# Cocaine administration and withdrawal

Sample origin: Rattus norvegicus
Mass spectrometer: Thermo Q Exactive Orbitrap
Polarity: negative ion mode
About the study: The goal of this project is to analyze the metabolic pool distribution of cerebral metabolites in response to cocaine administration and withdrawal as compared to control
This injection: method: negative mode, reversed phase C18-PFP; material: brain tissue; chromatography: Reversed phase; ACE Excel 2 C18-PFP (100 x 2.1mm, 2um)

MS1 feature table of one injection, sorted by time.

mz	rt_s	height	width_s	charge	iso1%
322.4	355	2.5e4	2	-	-
659.0	355	2.3e4	3	-	-
525.4	355	1.8e4	3	1	50
701.5	355	1.7e4	2	-	-
173.0	355	1.7e4	3	-	-
771.3	355	1.4e4	4	-	-
497.5	355	1.2e4	3	-	-
576.7	355	1.2e4	2	-	-
631.5	355	1.2e4	2	-	-
668.6	355	1.0e4	3	-	-
388.4	355	1.0e4	4	-	-
369.4	355	6.1e4	3	-	-
665.7	355	4.8e4	2	1	53
592.7	355	4.7e4	10	-	-
655.3	355	4.4e4	2	-	-
756.7	355	4.1e4	5	-	-
742.9	355	3.2e4	4	-	-
388.8	355	2.8e4	4	-	-
404.4	355	1.7e4	4	-	-
753.3	355	1.6e4	3	-	-
899.1	355	1.5e4	3	-	-
924.6	355	1.3e4	4	-	-
495.4	355	1.3e4	4	-	-
708.5	355	1.3e4	4	-	-
693.6	355	1.1e4	6	-	-
609.8	355	8.6e3	3	-	-
271.4	355	8.3e3	1	-	-
775.7	355	8.3e3	4	-	-
827.0	355	8.2e3	3	-	-
368.4	355	4.6e4	4	-	-
588.5	355	2.9e4	9	-	-
603.7	355	2.8e4	2	-	-
375.2	355	2.0e4	4	-	-
649.7	355	2.0e4	6	-	-
566.3	355	1.9e4	2	1	59
706.7	355	1.5e4	3	-	-
585.3	355	1.5e4	3	-	-
915.2	355	1.4e4	4	-	-
89.0	355	1.3e4	5	-	-
698.4	355	1.2e4	3	-	-
854.8	355	1.2e4	5	-	-
788.5	355	1.1e4	4	-	-
521.6	355	1.1e4	4	-	-
363.4	355	7.2e3	4	-	-
722.7	355	6.9e3	2	-	-
967.0	355	6.5e3	3	-	-
435.3	356	3.8e4	2	1	31
297.4	356	2.9e4	7	-	-
449.4	356	1.9e4	3	-	-
892.1	356	1.4e4	2	-	-
715.7	356	1.3e4	3	-	-
537.8	356	1.1e4	4	-	-
809.4	356	9.2e3	4	-	-
804.5	356	8.0e3	4	-	-
970.6	356	7.5e3	4	-	-
928.5	356	3.1e4	9	-	-
673.5	356	2.4e4	7	-	-
382.4	356	2.1e4	2	-	-
518.6	356	2.0e4	6	-	-
604.4	356	1.6e4	4	-	-
451.4	356	1.2e4	4	-	-
912.4	356	9.5e3	3	-	-
621.4	356	9.5e3	3	-	-
746.2	356	8.7e3	6	-	-
853.6	356	8.2e3	2	-	-
223.3	356	7.6e3	4	-	-
601.4	356	6.9e3	5	-	-
284.4	356	5.5e4	5	-	-
661.7	356	5.2e4	8	-	-
500.0	356	4.9e4	2	1	44
748.3	356	3.8e4	2	-	-
637.1	356	3.7e4	7	-	-
517.5	356	2.9e4	4	-	-
431.4	356	2.5e4	3	-	-
508.4	356	2.4e4	2	-	-
634.1	356	2.0e4	5	-	-
904.4	356	1.6e4	3	-	-
696.1	356	1.3e4	4	-	-
532.4	356	1.2e4	2	-	-
947.3	356	1.0e4	3	-	-
994.3	356	9.1e3	3	-	-
639.5	357	5.9e4	3	-	-
675.7	357	3.8e4	5	-	-
988.8	357	3.3e4	2	1	35
577.9	357	3.0e4	3	1	46
636.3	357	2.7e4	5	-	-
653.4	357	2.3e4	8	-	-
485.9	357	2.2e4	2	-	-
506.6	357	2.0e4	2	-	-
826.2	357	1.9e4	2	-	-
213.2	357	1.6e4	6	-	-
509.4	357	1.4e4	2	-	-
494.4	357	1.1e4	3	-	-
743.8	357	1.1e4	4	-	-
815.8	357	1.0e4	6	-	-
215.2	357	8.0e3	2	-	-
639.9	357	4.2e4	4	1	66
891.6	357	4.0e4	7	-	-
323.3	357	3.3e4	2	1	33
653.9	357	3.1e4	2	-	-
429.2	357	2.7e4	2	-	-
530.3	357	2.4e4	2	1	50
413.4	357	1.7e4	3	-	-
360.3	357	1.1e4	5	-	-
554.4	357	1.1e4	6	-	-
910.5	357	1.1e4	3	-	-
452.4	357	8.3e3	2	-	-
839.2	357	6.7e3	2	-	-
541.5	358	3.0e4	2	-	-
540.4	358	3.0e4	3	-	-
339.4	358	2.5e4	9	-	-
693.1	358	1.4e4	7	-	-
183.2	358	9.8e3	4	-	-
898.8	358	9.4e3	3	-	-
513.6	358	6.2e3	2	-	-
818.1	358	4.4e4	5	-	-
719.6	358	3.0e4	5	-	-
501.5	358	2.6e4	2	-	-
966.4	358	2.5e4	4	-	-
657.2	358	2.2e4	4	-	-
773.6	358	2.0e4	19	-	-
977.3	358	1.5e4	2	-	-
908.0	358	1.4e4	2	-	-
872.2	358	1.1e4	4	-	-
597.4	358	1.1e4	2	-	-
361.3	358	1.0e4	2	-	-
565.6	358	9.8e3	2	-	-
702.9	358	6.2e3	4	-	-
929.7	358	3.1e4	2	1	70
818.7	358	2.4e4	8	-	-
635.5	358	2.1e4	2	-	-
630.8	358	1.7e4	2	-	-
671.4	358	1.6e4	4	-	-
539.6	358	1.0e4	5	-	-
914.3	358	9.7e3	3	-	-
624.2	358	8.7e3	2	-	-
155.1	358	7.7e3	6	-	-
695.3	359	5.7e4	2	-	-
832.6	359	4.9e4	20	1	77
560.6	359	4.0e4	6	-	-
840.8	359	3.8e4	2	1	43
373.2	359	3.7e4	2	-	-
473.5	359	2.8e4	2	-	-
820.3	359	2.7e4	4	-	-
189.2	359	2.3e4	3	-	-
923.2	359	2.2e4	2	-	-
793.0	359	2.0e4	2	1	51
980.3	359	1.9e4	3	-	-
714.5	359	1.7e4	3	-	-
940.4	359	1.5e4	3	-	-
465.3	359	1.5e4	4	-	-
916.1	359	1.5e4	3	-	-
990.9	359	1.4e4	2	1	78
987.2	359	1.2e4	2	-	-
752.1	359	1.1e4	7	-	-
814.5	359	9.5e3	5	-	-
190.1	359	8.0e3	4	-	-
552.8	359	7.9e3	7	-	-
885.4	359	7.4e3	7	-	-
965.7	359	6.1e4	3	-	-
335.1	359	6.0e4	2	-	-
709.3	359	5.7e4	3	-	-
389.3	359	4.6e4	2	-	-
347.4	359	4.5e4	10	-	-
732.6	359	3.6e4	2	-	-
691.0	359	3.1e4	4	-	-
862.9	359	3.0e4	4	-	-
374.2	359	3.0e4	4	-	-
705.8	359	2.9e4	3	-	-
620.2	359	2.4e4	3	-	-
731.7	359	2.3e4	2	-	-
135.0	359	2.2e4	2	-	-
681.1	359	2.1e4	1	-	-
295.2	359	2.1e4	4	-	-
193.2	359	1.9e4	2	-	-
245.3	359	1.9e4	3	-	-
937.3	359	1.9e4	2	-	-
460.5	359	1.8e4	4	-	-
231.1	359	1.5e4	3	-	-
678.4	359	1.4e4	7	-	-
862.0	359	1.4e4	3	-	-
892.6	359	1.1e4	4	-	-
949.3	359	1.0e4	3	-	-
976.0	359	1.0e4	5	-	-
906.0	359	9.7e3	4	-	-
476.4	359	9.6e3	5	-	-
503.7	359	7.8e3	2	-	-
734.5	360	5.4e4	2	-	-
413.1	360	5.1e4	1	-	-
461.0	360	5.0e4	2	-	-
726.5	360	4.8e4	14	1	70
660.7	360	3.8e4	4	-	-
718.7	360	3.8e4	1	-	-
676.8	360	3.6e4	2	-	-
694.4	360	3.5e4	2	-	-
774.4	360	3.2e4	2	-	-
678.0	360	3.2e4	4	-	-
439.3	360	3.1e4	3	-	-
564.6	360	3.1e4	9	-	-
819.7	360	2.9e4	4	-	-
